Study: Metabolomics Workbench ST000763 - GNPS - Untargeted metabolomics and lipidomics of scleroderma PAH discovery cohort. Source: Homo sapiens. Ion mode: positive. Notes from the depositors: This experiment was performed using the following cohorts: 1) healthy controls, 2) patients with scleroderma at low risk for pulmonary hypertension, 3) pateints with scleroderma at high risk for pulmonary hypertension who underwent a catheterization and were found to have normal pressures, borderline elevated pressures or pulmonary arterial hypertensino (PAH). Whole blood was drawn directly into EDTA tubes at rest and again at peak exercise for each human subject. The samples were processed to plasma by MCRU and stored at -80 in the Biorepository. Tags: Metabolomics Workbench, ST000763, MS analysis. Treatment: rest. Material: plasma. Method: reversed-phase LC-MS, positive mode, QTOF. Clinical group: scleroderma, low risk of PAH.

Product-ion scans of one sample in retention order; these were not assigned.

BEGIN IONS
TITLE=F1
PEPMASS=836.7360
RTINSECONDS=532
184.072 22
519.443 21
521.453 19
523.473 75
537.453 52
545.460 31
547.461 18
549.486 95
563.463 19
565.480 22
573.486 46
591.500 48
653.610 21
672.629 67
776.622 20
777.594 51
801.693 100
819.707 40
END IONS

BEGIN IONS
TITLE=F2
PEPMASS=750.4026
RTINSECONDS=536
709.380 100
750.407 15
END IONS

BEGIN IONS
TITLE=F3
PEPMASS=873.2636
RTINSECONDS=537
59.064 5
184.073 8
575.499 1
599.513 1
601.526 1
675.638 1
686.627 1
785.589 2
786.604 14
837.652 1
839.702 2
843.102 1
873.270 100
END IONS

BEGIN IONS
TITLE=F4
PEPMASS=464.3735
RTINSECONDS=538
74.098 73
223.060 2
226.146 2
236.137 3
239.157 3
323.212 3
343.019 7
381.205 2
381.232 2
420.321 2
431.082 14
434.331 11
447.118 6
447.143 2
464.375 100
END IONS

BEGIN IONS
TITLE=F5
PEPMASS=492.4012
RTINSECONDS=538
60.084 2
74.098 3
100.114 8
101.111 6
102.129 100
251.047 9
307.104 7
363.171 14
419.237 9
475.298 21
492.401 79
END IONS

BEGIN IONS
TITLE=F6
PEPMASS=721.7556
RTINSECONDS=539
88.114 25
266.283 3
282.319 5
337.266 3
370.359 3
397.271 4
424.378 3
580.533 14
604.643 11
616.642 8
622.651 57
634.648 32
653.674 3
658.650 4
686.620 3
703.681 3
704.740 4
721.753 100
END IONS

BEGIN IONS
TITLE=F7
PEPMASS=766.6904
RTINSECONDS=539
83.087 1
88.113 4
100.114 25
184.075 2
464.385 1
485.359 1
486.367 2
622.486 2
766.687 100
END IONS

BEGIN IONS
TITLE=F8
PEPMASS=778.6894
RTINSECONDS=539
88.113 5
100.114 18
193.016 3
209.012 2
221.047 19
237.042 3
461.299 9
473.332 29
489.331 4
491.343 4
547.473 2
661.673 4
679.680 6
719.501 3
725.612 11
731.589 4
743.623 100
761.633 13
END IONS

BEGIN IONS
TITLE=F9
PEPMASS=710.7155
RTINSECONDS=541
59.063 9
88.114 3
411.349 20
437.367 4
439.376 25
451.372 4
465.394 32
467.412 21
493.427 57
521.457 35
549.489 7
623.657 7
629.650 3
646.664 4
647.654 32
665.669 11
689.563 4
710.712 100
END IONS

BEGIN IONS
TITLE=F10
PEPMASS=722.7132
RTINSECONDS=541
59.063 13
369.352 8
423.348 33
425.365 84
435.348 8
437.362 20
449.368 9
451.376 11
463.378 46
477.394 18
491.414 12
533.461 11
535.467 12
547.473 10
561.489 31
575.504 8
589.521 15
722.713 100
END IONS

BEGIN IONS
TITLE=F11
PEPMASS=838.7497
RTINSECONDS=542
519.442 5
521.456 14
523.471 73
547.472 36
549.487 18
551.498 7
565.474 3
575.504 31
577.519 5
593.508 5
603.534 4
761.503 5
773.543 5
779.615 7
791.548 5
803.710 14
821.723 11
838.743 100
END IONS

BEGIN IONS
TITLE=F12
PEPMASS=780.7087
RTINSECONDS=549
88.077 3
88.113 15
100.113 5
184.074 1
475.328 1
495.445 1
507.403 1
521.455 2
523.472 4
549.489 2
577.518 4
597.483 3
640.632 1
721.476 2
721.511 1
727.616 1
745.628 5
780.701 100
END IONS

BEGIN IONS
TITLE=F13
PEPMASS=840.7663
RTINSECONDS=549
521.460 9
523.471 85
548.484 3
549.487 100
551.504 29
552.508 8
553.509 8
566.484 6
567.491 13
577.520 47
579.532 4
605.549 4
763.505 5
778.596 6
780.591 22
805.727 27
823.741 36
840.758 99
END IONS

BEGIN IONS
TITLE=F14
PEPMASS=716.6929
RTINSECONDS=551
59.063 29
433.333 1
434.331 1
460.345 1
578.523 1
600.500 1
716.692 100
END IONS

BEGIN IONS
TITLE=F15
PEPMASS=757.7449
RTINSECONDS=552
55.057 1
83.087 4
100.113 57
337.242 3
338.246 2
697.591 9
757.743 100
END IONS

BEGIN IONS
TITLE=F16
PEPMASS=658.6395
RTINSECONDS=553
360.352 15
369.353 3
640.628 100
658.644 17
END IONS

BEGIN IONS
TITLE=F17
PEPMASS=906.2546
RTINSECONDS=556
147.065 1
207.032 1
221.084 3
266.999 1
281.051 4
295.103 1
341.017 5
355.070 12
369.125 1
400.987 1
415.035 1
429.089 19
489.055 1
503.107 2
577.129 1
651.149 1
889.232 1
906.258 100
END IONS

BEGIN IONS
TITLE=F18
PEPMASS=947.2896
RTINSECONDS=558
59.063 5
100.114 2
793.640 1
862.596 1
865.564 1
947.284 100
END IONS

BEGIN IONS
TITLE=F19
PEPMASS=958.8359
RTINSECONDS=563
88.113 3
337.273 1
613.484 2
623.494 1
623.527 1
637.483 1
647.502 20
649.515 9
712.645 1
718.603 2
821.458 1
851.518 2
857.709 1
873.752 1
898.599 1
941.721 7
941.876 1
958.831 100
END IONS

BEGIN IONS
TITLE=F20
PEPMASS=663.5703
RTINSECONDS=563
135.116 2
147.118 4
161.132 3
175.147 3
179.145 2
277.219 14
295.229 26
369.351 100
495.268 5
551.329 6
562.398 3
576.426 3
607.388 8
663.564 60
END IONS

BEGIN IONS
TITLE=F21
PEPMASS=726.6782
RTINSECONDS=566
88.076 4
88.114 24
326.306 6
439.377 18
453.397 29
467.408 96
481.430 100
495.439 14
498.439 3
509.455 89
523.472 21
537.490 26
543.497 6
685.439 4
717.591 4
717.605 6
724.344 12
END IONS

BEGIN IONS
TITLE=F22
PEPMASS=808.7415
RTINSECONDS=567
88.077 8
88.113 100
184.074 4
521.459 3
549.489 15
551.509 3
577.518 23
625.516 3
749.507 3
791.672 2
806.145 4
END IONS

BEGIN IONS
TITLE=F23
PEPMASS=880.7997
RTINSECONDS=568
184.073 38
551.505 99
561.486 29
563.505 72
565.519 100
575.503 41
577.519 39
581.499 19
589.518 81
591.530 15
603.532 27
607.494 48
621.542 9
820.603 99
821.633 15
845.756 50
863.677 10
863.766 56
END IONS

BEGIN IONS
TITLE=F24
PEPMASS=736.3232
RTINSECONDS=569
339.286 2
431.264 7
431.285 18
437.367 26
439.360 8
439.378 33
463.376 15
491.398 12
519.439 3
575.498 16
611.265 9
683.563 15
701.570 100
701.645 6
719.624 19
END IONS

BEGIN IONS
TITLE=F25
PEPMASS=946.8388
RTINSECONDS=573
74.099 1
100.113 3
601.516 1
603.532 1
629.551 1
795.653 1
796.654 1
859.735 1
911.798 3
929.802 1
946.841 100
END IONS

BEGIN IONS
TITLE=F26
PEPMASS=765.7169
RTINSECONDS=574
463.379 21
464.384 30
465.395 50
466.398 89
467.411 65
468.415 100
491.411 41
492.415 86
494.427 12
520.445 16
548.475 13
550.492 11
575.504 17
576.509 55
577.521 10
578.523 34
603.537 13
604.540 58
END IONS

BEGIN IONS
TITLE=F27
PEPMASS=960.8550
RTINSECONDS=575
88.112 5
339.291 4
613.476 2
615.497 10
625.515 10
647.514 9
649.518 100
651.537 9
661.479 3
796.657 2
900.765 2
925.790 7
943.744 23
943.802 2
END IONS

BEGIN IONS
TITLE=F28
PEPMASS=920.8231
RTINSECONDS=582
598.490 2
599.496 2
601.518 12
603.534 10
604.538 4
605.545 17
607.559 2
618.518 1
619.528 4
620.531 9
621.536 11
623.500 1
625.513 2
631.558 1
885.788 14
903.728 2
903.790 5
920.812 100
END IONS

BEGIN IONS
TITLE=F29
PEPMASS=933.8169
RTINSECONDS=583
59.063 3
605.560 1
612.475 1
616.538 1
631.511 1
633.533 1
634.547 1
745.613 1
745.638 1
771.645 4
772.645 2
848.680 11
873.681 3
875.698 1
916.638 1
916.745 1
916.827 1
933.821 100
END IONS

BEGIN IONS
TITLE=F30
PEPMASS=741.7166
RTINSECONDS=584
155.143 2
239.236 2
439.379 22
440.382 32
467.409 67
468.413 100
495.441 21
496.445 42
523.473 10
524.476 26
551.503 22
552.506 73
579.533 4
580.539 14
END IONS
